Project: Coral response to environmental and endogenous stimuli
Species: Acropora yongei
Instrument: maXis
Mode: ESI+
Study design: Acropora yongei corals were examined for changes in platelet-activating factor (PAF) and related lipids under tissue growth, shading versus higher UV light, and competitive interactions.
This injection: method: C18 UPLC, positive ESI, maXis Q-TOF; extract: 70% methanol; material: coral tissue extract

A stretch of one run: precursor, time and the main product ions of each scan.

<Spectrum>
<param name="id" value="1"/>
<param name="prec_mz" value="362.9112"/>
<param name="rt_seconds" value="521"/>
<productMz>101.042 104.994 109.122 123.006 123.144 149.055 150.058 157.139 158.798 158.999 159.152 160.001 161.005 171.159 196.221 199.179 223.129 226.998 251.234 346.293 349.422 361.240 361.319 361.385</productMz>
<relInt>347 279 226 242 321 258 242 295 247 994 147 342 226 242 337 205 116 347 210 205 337 295 1000 384</relInt>
</Spectrum>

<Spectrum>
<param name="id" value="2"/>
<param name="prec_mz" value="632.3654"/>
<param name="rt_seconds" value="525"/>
<productMz>116.996 158.961 197.080 226.948 288.923 294.935 314.937 362.923 379.179 387.220 399.205 427.282 430.911 431.964 498.882 549.280 563.296 563.424 598.404 598.499 598.621 598.899 599.363 599.399 599.901 600.430 628.877 630.377</productMz>
<relInt>158 146 195 559 158 143 128 435 125 198 146 185 307 122 161 134 152 161 1000 182 195 596 125 818 210 201 155 161</relInt>
</Spectrum>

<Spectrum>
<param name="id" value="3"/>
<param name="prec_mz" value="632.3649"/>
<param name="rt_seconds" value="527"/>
<productMz>226.951 242.944 255.087 294.946 319.176 336.916 355.169 362.929 368.235 417.316 430.914 463.317 465.328 467.348 469.329 537.396 563.448 573.436 576.394 580.894 598.399 598.617 598.914 599.407 599.903 615.373 630.360 630.429</productMz>
<relInt>608 152 135 189 233 149 209 166 135 216 132 122 139 149 209 122 122 132 139 128 1000 162 176 294 155 142 179 132</relInt>
</Spectrum>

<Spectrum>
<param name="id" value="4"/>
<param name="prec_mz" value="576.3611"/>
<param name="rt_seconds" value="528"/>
<productMz>133.084 135.001 135.047 144.077 147.124 158.966 166.091 210.126 221.011 309.200 314.980 336.270 340.326 386.352 389.838 391.242 392.321 422.246 422.279 441.330 473.426 499.212 511.907 512.515 533.317 538.375 541.223 573.343</productMz>
<relInt>1000 600 611 653 453 558 695 726 442 484 453 463 505 505 442 537 453 516 558 579 474 474 484 632 600 526 453 463</relInt>
</Spectrum>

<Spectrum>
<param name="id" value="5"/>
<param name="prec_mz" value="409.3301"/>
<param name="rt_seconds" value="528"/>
<productMz>109.101 121.097 123.120 147.113 157.103 159.114 161.134 169.096 185.131 195.115 197.130 199.147 211.147 225.164 226.169 228.180 239.179 241.196 251.180 252.185 253.194 266.201 279.211 281.225 293.226 297.216 349.287 392.335</productMz>
<relInt>880 329 496 372 718 851 440 376 744 355 889 1000 752 646 427 367 949 363 714 325 355 350 487 312 500 346 363 397</relInt>
</Spectrum>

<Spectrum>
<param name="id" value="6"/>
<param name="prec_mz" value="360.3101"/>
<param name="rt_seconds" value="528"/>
<productMz>90.977 95.085 102.089 103.058 105.071 106.073 122.098 122.982 123.097 126.127 158.958 167.028 178.117 244.062 256.262 257.279 284.138</productMz>
<relInt>47 43 44 118 1000 155 364 49 61 62 57 62 55 72 64 54 70</relInt>
</Spectrum>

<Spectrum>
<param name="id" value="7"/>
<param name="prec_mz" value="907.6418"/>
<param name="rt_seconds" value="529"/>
<productMz>226.954 430.913 463.317 464.317 465.335 466.338 467.330 481.315 483.347 484.352 498.906</productMz>
<relInt>46 66 75 53 1000 363 70 52 188 94 45</relInt>
</Spectrum>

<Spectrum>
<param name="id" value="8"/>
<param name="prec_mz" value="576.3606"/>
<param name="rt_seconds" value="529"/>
<productMz>133.085 144.076 158.960 170.949 192.943 221.107 226.945 271.128 273.183 295.211 306.889 336.936 349.184 366.897 417.240 439.206 439.314 467.349 509.304 515.914 539.346 544.860 554.368 559.431 573.337 573.372 574.228 574.596</productMz>
<relInt>658 711 698 579 842 658 698 461 592 1000 645 829 724 763 631 631 645 750 645 711 684 566 816 737 500 658 500 618</relInt>
</Spectrum>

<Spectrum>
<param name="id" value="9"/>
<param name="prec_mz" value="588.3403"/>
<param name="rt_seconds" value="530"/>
<productMz>158.962 178.113 200.950 227.116 294.934 304.089 333.249 368.878 382.300 391.326 404.922 410.237 456.353 473.899 481.310 513.435 541.821 553.333 553.413 553.563 554.369 554.868 555.380 555.484 555.865 555.944 556.625 558.657</productMz>
<relInt>141 96 80 98 91 80 109 91 94 103 116 121 114 76 118 80 96 116 125 103 1000 621 245 123 225 112 112 83</relInt>
</Spectrum>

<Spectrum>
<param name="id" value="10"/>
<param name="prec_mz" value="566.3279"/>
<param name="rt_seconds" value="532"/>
<productMz>182.050 226.950 246.155 294.937 311.166 362.923 370.280 395.903 407.330 430.904 431.174 439.183 445.264 499.033 501.276 503.297 506.239 532.353 532.548 532.856 533.358 533.850 534.069 534.377 535.450 562.918 563.381 564.274</productMz>
<relInt>118 1000 102 277 121 242 109 100 107 180 135 152 121 111 133 111 102 886 102 742 476 135 102 126 97 145 121 107</relInt>
</Spectrum>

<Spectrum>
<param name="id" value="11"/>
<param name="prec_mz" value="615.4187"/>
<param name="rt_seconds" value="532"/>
<productMz>90.979 157.095 173.134 175.956 200.954 206.050 213.166 215.144 226.937 250.184 275.977 292.225 355.068 371.165 445.268 463.886 481.351 510.835 513.343 518.333 529.361 532.819 545.364 576.188 582.362 612.391 613.244 613.411</productMz>
<relInt>643 943 557 629 629 657 715 686 743 700 614 514 1000 500 743 614 672 886 600 743 557 672 629 600 586 529 914 529</relInt>
</Spectrum>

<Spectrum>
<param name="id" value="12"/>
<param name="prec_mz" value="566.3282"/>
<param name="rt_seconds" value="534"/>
<productMz>112.960 158.965 190.082 201.162 226.950 227.956 239.127 280.894 294.942 362.926 363.926 400.317 409.705 413.294 431.243 465.368 476.389 482.372 505.422 510.832 532.356 532.853 533.367 533.858 538.210 563.345 563.388 564.406</productMz>
<relInt>123 126 131 123 1000 115 178 131 151 362 170 115 145 126 131 115 184 115 129 203 663 534 291 159 134 121 175 131</relInt>
</Spectrum>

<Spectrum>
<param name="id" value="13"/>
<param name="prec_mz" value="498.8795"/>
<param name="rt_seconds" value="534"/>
<productMz>107.084 123.972 140.963 158.962 159.963 185.069 195.965 200.947 201.091 226.948 243.122 305.138 347.175 375.185 377.200 386.260 421.237 429.257 457.362 459.313 468.327 479.343 481.252 487.324 497.307</productMz>
<relInt>114 126 164 1000 83 96 94 92 112 287 123 101 56 101 96 87 135 150 101 108 70 83 110 85 92</relInt>
</Spectrum>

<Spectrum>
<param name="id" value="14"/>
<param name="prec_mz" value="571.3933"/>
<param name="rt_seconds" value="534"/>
<productMz>104.103 136.110 158.963 187.051 200.956 226.948 232.085 237.146 245.221 301.212 304.030 311.185 321.161 352.909 418.876 445.268 457.243 468.249 471.420 479.208 483.312 501.323 503.330 516.357 532.376 536.102 569.414 569.474</productMz>
<relInt>640 937 844 765 812 672 469 703 718 703 469 515 687 687 687 593 562 984 515 500 609 672 687 1000 593 672 874 609</relInt>
</Spectrum>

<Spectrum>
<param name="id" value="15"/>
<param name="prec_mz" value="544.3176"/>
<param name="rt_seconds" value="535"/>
<productMz>146.998 158.968 218.052 226.954 237.103 247.164 263.123 267.207 307.210 381.316 406.273 431.917 485.923 497.051 500.330 503.456 509.480 509.875 510.340 510.387 510.841 511.064 511.342 511.834 512.354 515.047 541.317 541.391</productMz>
<relInt>106 176 138 103 108 144 122 117 114 135 100 98 114 152 133 117 73 211 1000 125 653 108 306 198 201 73 114 141</relInt>
</Spectrum>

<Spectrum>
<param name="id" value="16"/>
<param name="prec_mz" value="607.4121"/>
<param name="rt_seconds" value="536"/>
<productMz>104.107 105.069 107.089 117.075 119.085 121.065 131.084 147.119 159.116 161.133 173.132 200.952 226.948 239.178 241.194 257.194 258.196 290.245 331.235 333.244 335.254 336.937 347.255 361.245 497.379 515.398 516.381 589.418</productMz>
<relInt>276 455 292 389 366 300 284 556 583 475 346 1000 331 276 408 455 303 268 272 782 307 572 261 397 331 451 401 342</relInt>
</Spectrum>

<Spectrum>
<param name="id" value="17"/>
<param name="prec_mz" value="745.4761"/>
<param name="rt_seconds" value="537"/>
<productMz>124.996 183.827 184.073 185.085 200.948 226.948 228.198 235.150 268.948 300.244 303.110 311.152 329.245 336.938 347.033 351.175 363.192 383.178 386.090 404.932 405.922 439.213 446.904 518.502 609.432 741.550 743.470 743.516</productMz>
<relInt>76 76 1000 68 129 171 59 64 58 65 71 54 49 66 49 68 61 54 68 61 79 55 54 75 49 52 100 88</relInt>
</Spectrum>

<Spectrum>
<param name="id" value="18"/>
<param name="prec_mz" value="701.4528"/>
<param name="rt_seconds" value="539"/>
<productMz>158.957 165.089 195.101 202.065 215.072 226.953 227.958 263.247 280.896 289.077 294.868 294.937 321.134 341.306 362.915 362.929 364.179 364.916 401.328 402.230 430.922 462.837 479.224 488.923 500.391 617.407 618.490 689.472</productMz>
<relInt>172 192 142 166 179 1000 149 189 139 145 179 317 166 159 182 169 223 152 199 145 182 199 159 182 169 162 189 152</relInt>
</Spectrum>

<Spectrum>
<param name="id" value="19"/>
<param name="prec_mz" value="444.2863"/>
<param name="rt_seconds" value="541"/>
<productMz>107.083 123.117 137.094 147.119 158.966 161.127 173.093 175.146 179.106 189.132 191.108 191.176 193.127 203.107 215.182 219.218 242.925 247.250 257.196 270.203 317.244 323.228 365.322 407.331 425.335 426.333 441.333 442.332</productMz>
<relInt>238 260 313 273 278 344 238 238 225 506 238 234 247 414 247 260 247 234 278 295 295 273 247 1000 317 251 661 775</relInt>
</Spectrum>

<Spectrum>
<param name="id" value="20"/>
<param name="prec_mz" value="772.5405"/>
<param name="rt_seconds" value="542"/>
<productMz>124.996 159.964 184.071 184.099 202.174 226.950 294.936 306.901 329.241 330.234 361.267 362.331 362.921 441.325 443.334 466.328 478.295 487.343 519.492 687.473 687.606 688.475 689.512 709.512 710.595 755.474 769.255 769.585</productMz>
<relInt>303 286 446 303 463 749 474 303 526 331 320 303 1000 292 331 274 263 274 337 583 269 297 366 331 366 331 297 726</relInt>
</Spectrum>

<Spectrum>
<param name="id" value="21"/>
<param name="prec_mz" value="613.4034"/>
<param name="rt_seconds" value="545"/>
<productMz>97.102 118.074 121.097 151.158 158.971 173.134 190.170 197.144 228.953 229.191 250.193 262.227 269.006 305.212 315.187 320.257 335.252 340.284 357.306 361.248 371.249 389.039 448.338 503.354 536.417 574.445 610.451 611.470</productMz>
<relInt>820 744 795 1000 679 577 603 859 628 718 859 654 705 756 667 577 564 590 641 577 692 731 769 615 795 641 577 577</relInt>
</Spectrum>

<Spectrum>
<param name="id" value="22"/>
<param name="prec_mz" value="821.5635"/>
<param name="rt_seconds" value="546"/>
<productMz>109.096 158.967 168.082 184.073 184.102 226.950 294.934 330.261 344.229 345.197 362.264 489.903 546.841 547.353 616.449 676.885 687.487 688.483 734.483 746.484 761.466 761.534 765.372 779.537 804.584 808.546 818.598 819.603</productMz>
<relInt>192 450 167 1000 266 369 163 163 199 220 202 213 177 184 174 202 961 262 177 188 223 167 206 181 230 167 465 319</relInt>
</Spectrum>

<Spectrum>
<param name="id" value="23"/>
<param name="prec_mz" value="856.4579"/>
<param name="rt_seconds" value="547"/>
<productMz>123.077 158.962 199.085 208.007 226.954 241.142 259.939 362.302 362.920 377.300 379.923 447.908 448.918 473.899 501.367 515.889 582.906 583.893 649.508 671.490 672.495 674.500 676.859 738.426 769.476 770.479 853.559 854.598</productMz>
<relInt>237 507 295 382 575 299 251 266 237 227 329 464 377 232 285 469 299 430 246 1000 348 280 256 270 425 309 459 246</relInt>
</Spectrum>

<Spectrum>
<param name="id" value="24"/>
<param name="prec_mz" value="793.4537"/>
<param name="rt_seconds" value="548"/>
<productMz>125.005 133.098 158.974 184.072 189.102 201.963 211.095 226.951 257.183 259.208 273.060 276.061 323.206 336.934 357.247 393.291 424.892 430.908 472.919 514.888 517.287 627.377 734.579 737.549 738.544 790.543 791.515 791.601</productMz>
<relInt>117 122 162 1000 115 143 105 111 130 115 105 98 107 105 128 117 111 111 115 107 124 103 103 111 111 139 145 197</relInt>
</Spectrum>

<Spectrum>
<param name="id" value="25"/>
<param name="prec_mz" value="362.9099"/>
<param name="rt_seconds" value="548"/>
<productMz>90.977 104.972 158.964 159.977 160.968 224.924 226.951 231.069 243.102 252.159 274.103 344.328 360.331 360.958 361.242 361.325</productMz>
<relInt>142 169 1000 208 142 93 548 123 105 133 154 126 117 133 404 48</relInt>
</Spectrum>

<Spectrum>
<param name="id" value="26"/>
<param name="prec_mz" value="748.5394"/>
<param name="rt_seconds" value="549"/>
<productMz>117.918 173.113 184.071 184.115 185.071 200.945 211.004 286.968 336.927 363.262 377.197 393.297 407.349 409.275 409.324 410.295 413.260 414.286 417.262 419.207 498.827 502.064 509.323 516.933 570.435 687.461 709.395 746.605</productMz>
<relInt>60 62 1000 53 130 64 68 65 125 62 72 83 59 71 77 53 104 89 86 54 55 59 56 59 60 84 54 64</relInt>
</Spectrum>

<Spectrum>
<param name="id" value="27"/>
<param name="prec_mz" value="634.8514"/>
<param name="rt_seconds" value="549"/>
<productMz>158.961 184.897 189.167 200.948 203.072 208.951 213.021 226.950 227.961 240.891 277.135 305.932 319.260 353.883 359.247 364.873 401.322 416.201 430.302 437.307 539.361 564.395 569.375 592.359 613.425 624.849 631.433 632.468</productMz>
<relInt>121 121 129 173 136 181 171 1000 165 155 97 100 163 108 165 100 123 121 139 123 134 100 118 123 152 102 136 100</relInt>
</Spectrum>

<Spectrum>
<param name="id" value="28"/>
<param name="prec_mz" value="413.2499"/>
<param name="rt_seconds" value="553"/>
<productMz>113.129 151.116 171.004 172.015 189.014 189.205 190.017 191.033 191.181 203.029 207.025 212.156 221.134 231.120 271.200 301.138 302.143 303.087 303.306 329.251 388.336</productMz>
<relInt>145 199 365 68 1000 61 118 108 101 125 196 220 142 145 105 889 523 105 108 159 105</relInt>
</Spectrum>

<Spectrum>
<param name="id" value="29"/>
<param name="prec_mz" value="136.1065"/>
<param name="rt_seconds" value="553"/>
<productMz>91.054 92.052 93.056 94.066 94.966 103.052 104.052 106.065 109.087 114.067 118.064 119.074 120.080 121.088 121.130 121.838 121.889 122.092 127.979 134.095 136.110</productMz>
<relInt>123 125 130 93 155 116 111 459 148 91 79 153 715 1000 169 53 46 146 128 536 752</relInt>
</Spectrum>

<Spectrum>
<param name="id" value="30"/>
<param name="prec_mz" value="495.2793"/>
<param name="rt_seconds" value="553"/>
<productMz>137.057 158.963 169.055 180.985 226.948 235.140 235.228 237.115 253.138 292.990 294.931 318.140 319.302 341.334 376.335 388.281 411.299 413.281 428.314 439.148 456.324 487.882 493.207 493.291</productMz>
<relInt>320 961 464 301 1000 203 425 360 183 301 307 150 183 216 176 346 431 405 346 399 235 248 307 301</relInt>
</Spectrum>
